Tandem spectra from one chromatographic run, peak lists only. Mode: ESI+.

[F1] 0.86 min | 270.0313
83.085 50
112.109 70
119.033 89
135.115 64
152.023 232
153.025 84
153.053 81
183.011 87
187.089 114
189.099 92
203.980 45
235.872 64
243.993 87
251.076 67
253.085 81
268.114 61
268.152 53
270.032 999

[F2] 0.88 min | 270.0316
83.048 117
122.952 72
138.110 81
139.039 63
141.062 144
152.020 346
152.081 72
153.025 78
159.009 78
178.083 111
180.069 78
180.098 51
186.128 66
209.926 72
235.994 48
253.180 93
256.159 84
270.031 999

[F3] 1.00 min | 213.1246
84.958 56
107.069 140
120.977 38
125.985 47
133.083 228
135.047 88
143.997 41
151.097 79
165.101 77
167.070 61
177.113 68
195.093 108
195.121 999
197.125 160
204.934 61
211.103 41

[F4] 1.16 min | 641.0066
184.796 484
224.983 636
287.026 605
322.998 605
382.124 636
409.789 636
412.795 575
431.098 757
441.329 515
500.008 999
564.955 575
565.635 605
602.019 908
603.025 818
619.955 636

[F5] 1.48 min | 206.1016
84.961 41
117.063 71
118.065 136
130.062 72
132.082 28
134.061 33
142.064 72
143.072 120
144.079 169
146.059 539
147.060 31
159.088 51
170.058 78
178.050 33
181.952 28
188.069 999
189.078 26
190.073 31
195.021 47
206.103 44

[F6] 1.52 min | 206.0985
90.983 17
106.968 15
118.066 75
127.053 13
131.066 11
132.081 43
142.064 26
143.072 27
144.080 82
145.084 15
146.006 11
146.059 280
147.063 41
147.086 14
159.091 27
170.059 28
178.999 11
187.998 12
188.070 999
189.074 128
195.941 14
199.948 11

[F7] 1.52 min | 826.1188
188.069 135
189.065 66
205.089 328
228.987 71
243.938 59
264.904 62
290.931 74
314.916 50
349.963 102
384.019 57
393.978 76
394.977 52
413.972 95
415.973 95
442.816 95
445.819 55
463.930 62
477.995 50
531.951 93
540.014 142
542.832 74
563.516 64
580.859 52
621.951 83
622.024 999
623.013 130
731.324 64
778.008 55

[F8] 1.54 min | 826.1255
146.057 80
188.070 512
189.078 57
201.061 60
205.092 142
228.911 68
245.939 97
265.947 100
275.012 74
287.945 83
351.958 63
414.965 63
421.993 60
445.942 100
455.995 94
475.993 65
501.785 63
519.998 80
531.015 74
622.028 999
622.853 65
623.034 191
625.574 91
663.456 83
706.979 108
716.100 77
737.805 80
798.933 77

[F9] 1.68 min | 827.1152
146.063 78
159.092 25
188.063 129
188.976 32
205.097 349
206.097 66
227.075 44
247.991 25
269.914 28
287.962 36
289.945 39
332.954 27
393.977 26
435.116 32
455.942 29
468.913 26
475.995 54
507.034 32
509.976 30
540.013 97
558.008 65
621.730 27
622.028 999
623.034 262
623.305 31
624.027 50
651.091 27
786.018 27

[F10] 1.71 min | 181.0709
83.974 59
113.960 76
124.049 166
125.052 62
130.997 73
137.961 76
139.121 79
142.061 56
159.970 175
170.957 68
181.073 999

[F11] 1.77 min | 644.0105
133.096 63
157.096 63
162.075 67
239.017 44
275.099 50
300.119 37
414.942 39
424.006 46
428.157 48
463.160 57
471.853 63
493.076 52
508.916 50
514.962 39
518.853 44
544.497 41
544.595 39
572.931 78
585.858 35
593.169 74
600.063 52
601.981 46
602.036 131
612.834 39
624.947 50
641.005 144
641.200 41
644.010 999

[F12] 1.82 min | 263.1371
86.095 68
126.054 38
132.099 40
133.107 108
142.062 50
163.035 52
172.086 45
175.057 34
176.970 47
178.080 45
197.951 29
198.101 36
199.109 41
204.139 52
206.087 47
208.021 36
219.198 74
220.008 34
224.019 38
244.141 56
253.874 54
261.131 999

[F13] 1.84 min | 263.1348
77.972 21
86.097 27
87.098 14
132.099 46
133.111 25
162.008 23
168.003 22
170.118 17
188.103 28
189.202 27
197.129 20
201.065 13
202.081 16
205.053 13
211.135 18
219.975 21
239.029 17
244.987 16
245.121 17
247.060 21
257.033 46
261.130 999
263.135 215

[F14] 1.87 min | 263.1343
126.153 15
144.079 21
158.093 18
166.952 25
174.114 11
174.168 13
176.012 12
212.253 16
230.020 15
237.962 14
240.944 22
260.036 15
261.070 11
261.130 999
263.136 279

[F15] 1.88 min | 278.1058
74.933 140
120.083 156
135.023 177
141.050 161
168.944 99
169.934 166
171.034 208
174.115 114
186.094 135
192.992 156
194.979 151
196.054 120
200.017 109
204.107 151
207.035 146
221.075 104
221.191 109
229.064 120
231.109 156
237.076 114
238.946 151
240.200 99
259.081 130
261.117 109
276.084 151
276.114 999

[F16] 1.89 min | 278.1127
111.006 131
114.069 115
136.064 300
141.053 142
148.069 218
155.990 109
160.076 98
161.069 120
163.026 153
168.074 131
171.079 131
188.094 104
195.909 109
211.004 180
217.106 169
220.110 136
225.003 115
231.066 207
231.096 126
233.073 202
243.064 186
260.134 115
261.124 164
274.883 120
275.115 257
276.075 180
276.116 999

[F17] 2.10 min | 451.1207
144.100 72
159.015 77
181.038 77
195.064 77
226.022 74
240.087 64
241.096 107
252.158 61
262.112 59
263.005 87
273.053 77
283.109 61
284.952 89
288.104 69
331.152 72
351.189 74
362.081 59
365.181 79
369.140 79
374.188 77
375.002 74
375.096 59
388.988 61
415.172 77
421.692 66
428.446 74
449.183 105
451.122 999

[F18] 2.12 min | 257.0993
87.043 43
89.057 114
99.985 52
110.069 52
130.088 52
165.127 69
167.063 43
180.100 129
193.098 45
196.089 62
211.105 80
233.010 41
251.025 47
257.098 999

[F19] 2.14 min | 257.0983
115.041 54
122.058 57
129.069 96
133.092 93
140.069 124
144.081 75
173.052 65
175.090 80
193.932 57
194.057 65
196.095 62
216.100 72
239.025 41
239.146 142
254.117 57
255.084 72
257.097 999

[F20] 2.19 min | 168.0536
84.961 98
109.137 30
121.072 24
121.970 32
124.095 42
125.988 58
126.044 140
127.044 32
133.971 18
135.050 38
139.050 75
144.006 44
147.036 79
148.054 104
151.093 26
152.952 22
153.087 19
157.044 31
161.010 32
168.053 999

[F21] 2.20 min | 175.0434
84.959 17
87.079 11
98.013 17
100.991 9
107.001 11
107.017 34
113.036 20
117.037 17
119.039 18
123.039 13
126.045 75
129.031 15
133.033 96
134.027 16
135.050 11
145.018 18
146.042 89
152.022 13
155.045 330
161.048 15
169.002 12
169.040 11
175.043 999

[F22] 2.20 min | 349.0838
127.075 29
134.055 27
151.030 47
158.083 30
159.033 28
165.073 29
169.087 30
177.045 134
195.055 82
205.011 27
205.037 33
207.055 42
209.083 41
221.068 220
234.095 33
247.093 36
251.086 30
265.058 52
265.097 94
265.949 37
282.120 29
291.073 110
304.205 27
316.114 31
331.092 48
331.128 41
347.157 43
349.082 999

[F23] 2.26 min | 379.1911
95.087 49
131.001 53
170.063 51
184.973 77
189.069 53
195.033 43
204.119 39
221.130 67
247.127 65
260.122 55
263.105 41
265.109 51
268.916 43
271.115 47
275.074 53
291.904 82
297.004 53
300.077 41
319.126 45
320.127 55
326.122 80
327.100 45
333.029 69
341.111 53
361.150 92
362.148 94
377.151 124
379.192 999

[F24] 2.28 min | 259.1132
85.029 120
100.998 101
102.070 69
120.079 76
125.962 69
127.076 104
141.058 88
158.121 107
170.091 85
175.122 69
178.055 72
184.064 95
186.918 50
199.052 60
216.129 88
223.039 69
225.071 82
234.951 82
240.006 91
241.035 50
257.098 63
259.113 999

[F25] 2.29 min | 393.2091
80.947 53
88.041 53
109.030 107
120.079 53
142.052 56
164.070 61
179.087 76
193.071 66
237.109 53
239.068 56
243.940 66
246.112 64
258.292 69
261.129 102
268.921 71
288.077 61
302.109 61
302.136 53
314.225 53
333.173 58
334.088 66
346.156 56
354.755 66
379.147 64
391.099 147
391.144 147
391.250 97
393.208 999

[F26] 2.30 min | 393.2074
130.059 53
138.089 57
158.111 51
160.048 57
169.014 96
173.065 46
181.013 44
205.022 62
211.070 51
222.959 76
227.208 48
254.087 99
255.082 60
294.098 85
294.997 76
295.208 87
317.161 48
330.994 44
341.023 48
341.119 57
347.165 80
365.147 67
370.028 57
372.724 41
391.081 55
391.104 55
391.182 92
393.209 999

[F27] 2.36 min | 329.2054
87.043 18
89.059 952
90.062 43
91.073 12
107.070 37
131.071 17
133.085 939
134.088 130
135.091 17
151.096 13
177.111 380
178.115 45
179.115 13
195.121 16
221.136 99
222.141 28
239.149 82
240.151 18
283.173 78
284.177 10
327.201 999
329.206 34

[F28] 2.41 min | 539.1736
90.067 16
133.084 16
155.071 14
207.045 12
208.915 12
239.082 19
270.099 13
288.148 13
313.993 14
368.157 15
391.196 18
405.997 21
419.222 110
420.228 20
434.131 12
435.220 27
437.242 31
438.231 12
446.696 12
447.476 15
459.223 27
461.234 12
486.131 12
495.097 12
537.105 16
537.159 24
537.213 17
539.177 999

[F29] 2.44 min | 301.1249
83.085 66
86.036 73
91.061 49
123.082 64
125.065 58
140.025 70
155.043 58
164.110 81
175.038 47
179.044 75
184.045 64
189.162 75
195.089 51
207.007 55
210.105 107
212.015 66
223.067 60
228.074 70
238.999 51
244.134 79
245.105 73
266.952 58
267.709 53
281.149 60
284.158 62
285.122 58
297.935 73
301.128 999

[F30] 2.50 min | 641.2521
89.059 172
133.085 215
156.011 118
157.016 14
177.110 97
221.140 16
239.149 10
265.165 11
271.030 121
273.027 16
283.173 18
327.201 21
371.227 999
372.230 209
373.232 30

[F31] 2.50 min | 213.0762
89.060 99
123.082 67
126.048 73
133.095 59
134.880 87
137.094 71
139.051 148
147.035 366
148.060 55
148.960 63
155.991 57
157.046 63
160.043 188
161.060 61
168.041 85
169.044 73
174.993 73
176.992 73
178.996 103
181.000 91
183.076 162
191.063 121
195.013 55
204.068 59
204.978 57
205.015 220
207.010 61
213.076 999

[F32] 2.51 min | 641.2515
89.060 154
133.085 210
134.089 16
156.010 83
177.112 107
178.118 10
221.136 18
271.031 112
272.034 26
273.026 11
283.175 16
327.202 21
371.227 999
372.230 160
373.231 32

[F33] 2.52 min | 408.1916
349.183 553
350.187 84
351.187 29
408.191 999

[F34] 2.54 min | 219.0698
99.041 19
107.024 17
112.993 24
115.005 14
120.024 14
125.106 21
126.042 48
130.022 14
133.013 42
137.037 22
139.052 65
141.953 14
146.042 50
148.056 14
152.031 13
155.047 61
159.049 33
161.063 63
168.054 213
169.000 13
177.065 20
181.062 48
190.067 220
191.066 15
195.021 15
196.065 49
207.057 25
219.069 999

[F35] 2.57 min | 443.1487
81.073 110
115.959 56
138.091 67
145.006 77
147.002 74
169.088 95
178.087 72
181.119 59
182.059 61
183.021 79
192.067 59
199.076 77
225.104 59
248.112 61
288.004 72
323.101 79
325.076 59
327.147 56
353.183 100
382.990 56
385.147 223
408.433 61
417.799 74
423.236 67
440.208 72
441.131 156
441.201 118
443.148 999

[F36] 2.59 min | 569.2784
133.082 188
135.016 132
178.049 85
212.063 110
227.056 100
231.092 167
306.057 124
352.114 110
395.134 100
407.890 117
429.060 103
437.232 103
447.064 100
456.542 114
481.255 633
490.284 181
549.270 348
550.268 164
551.083 92
552.289 149
555.238 135
558.244 117
561.272 89
566.265 121
567.160 96
567.199 153
567.278 398
569.283 999

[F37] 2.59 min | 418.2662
87.042 71
89.058 68
103.038 999
103.073 128
121.082 57
133.083 209
139.086 65
147.064 195
163.094 112
165.077 78
175.098 83
191.090 209
207.122 92
235.116 171
279.145 145
294.225 68
323.165 114
331.071 59
345.144 65
353.178 345
354.178 123
363.162 731
364.175 66
392.795 59
399.154 89
399.191 391
400.186 114
416.213 536

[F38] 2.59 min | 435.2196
107.087 89
133.080 125
177.115 173
187.133 117
219.100 141
237.110 97
242.080 97
248.096 145
251.036 101
260.998 97
266.998 97
274.036 117
303.041 125
309.162 141
315.131 109
319.047 89
328.181 105
335.218 89
350.977 97
355.237 141
371.121 133
371.173 145
414.179 89
419.133 89
422.233 89
432.233 109
433.208 153
435.224 999

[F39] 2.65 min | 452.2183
393.210 577
394.211 106
395.214 23
452.219 999

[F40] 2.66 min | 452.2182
393.209 459
394.214 76
452.218 999

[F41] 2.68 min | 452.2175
347.057 27
349.176 31
393.209 564
394.205 115
395.217 29
449.232 29
452.218 999

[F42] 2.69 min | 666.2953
86.070 24
133.086 23
175.093 33
177.111 40
207.050 44
207.120 28
211.049 21
213.009 21
251.079 44
265.167 25
277.098 43
339.174 25
358.849 36
383.082 26
390.988 21
413.116 33
459.280 21
462.437 31
503.308 42
510.476 22
550.670 30
551.301 86
561.987 21
569.313 999
570.318 272
571.315 35
585.283 26
663.295 35

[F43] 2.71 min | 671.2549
148.108 22
214.122 23
215.078 23
239.118 23
251.081 21
255.086 34
256.009 23
266.024 25
341.119 26
363.156 26
371.164 26
379.069 23
497.229 24
504.505 26
521.156 26
551.304 110
552.301 49
553.303 29
569.311 164
570.318 132
571.322 63
623.048 22
639.237 22
647.666 23
658.338 29
669.254 24
669.346 44
671.252 999

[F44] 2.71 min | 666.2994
117.070 28
145.017 40
150.999 30
221.060 30
221.101 35
267.105 28
340.097 31
342.078 31
378.139 29
386.016 35
401.206 31
406.077 27
409.167 36
417.166 28
438.238 31
441.275 29
442.081 38
482.751 29
551.294 37
565.370 37
566.367 38
568.796 35
569.317 999
570.317 355
571.314 118
585.283 41
586.288 48
647.210 30

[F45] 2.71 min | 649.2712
116.027 32
143.086 70
147.115 37
214.039 37
219.040 36
236.045 40
299.190 33
360.083 40
373.109 43
388.102 38
404.054 33
407.219 36
408.195 37
413.009 37
465.099 37
467.121 36
481.067 33
491.350 33
503.520 40
515.674 40
525.282 46
549.277 45
564.350 46
567.355 41
569.311 999
570.311 212
571.317 111
647.238 41

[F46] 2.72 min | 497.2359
152.065 9
156.127 7
242.981 6
249.118 14
267.085 5
287.189 6
311.067 6
318.180 5
321.132 5
328.235 5
346.364 5
355.151 6
359.962 7
393.198 10
407.191 6
419.012 6
421.429 6
495.244 212
495.304 8
497.236 999

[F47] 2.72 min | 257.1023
89.058 119
132.958 58
135.027 68
137.957 58
138.031 403
147.038 691
147.100 62
148.964 68
157.094 70
159.979 80
160.045 345
160.987 68
177.998 64
179.000 82
182.058 317
184.082 68
195.998 60
203.074 142
204.071 458
205.010 119
223.021 86
227.109 66
231.025 68
235.091 298
240.190 58
247.030 113
249.044 249
257.104 999

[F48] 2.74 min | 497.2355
437.236 122
438.239 23
495.241 999
497.237 748

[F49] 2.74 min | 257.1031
89.060 211
123.096 72
128.041 87
133.093 74
135.080 61
146.041 157
146.972 67
147.037 597
150.981 72
158.932 65
159.049 63
160.044 257
160.989 104
161.065 78
181.038 72
181.065 78
183.073 118
183.153 72
196.084 65
203.016 65
204.071 157
205.013 403
205.090 155
221.070 78
235.086 222
249.046 98
249.075 70
257.101 999

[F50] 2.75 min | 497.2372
437.236 109
438.240 25
495.241 999
497.240 126

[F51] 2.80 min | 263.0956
113.042 52
125.975 43
126.043 56
139.050 50
145.018 73
146.044 161
155.046 41
159.052 114
161.009 43
161.063 155
168.058 132
170.049 38
181.062 50
183.076 47
189.040 61
198.922 46
203.075 97
205.092 41
212.083 192
213.081 40
225.087 139
227.081 43
233.059 38
234.096 175
240.100 100
247.082 38
251.081 47
263.097 999

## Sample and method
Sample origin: Homo sapiens
MS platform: maXis
Study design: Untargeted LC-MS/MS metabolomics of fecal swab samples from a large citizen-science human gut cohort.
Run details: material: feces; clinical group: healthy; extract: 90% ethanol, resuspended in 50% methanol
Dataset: AmericanGut3K dataset
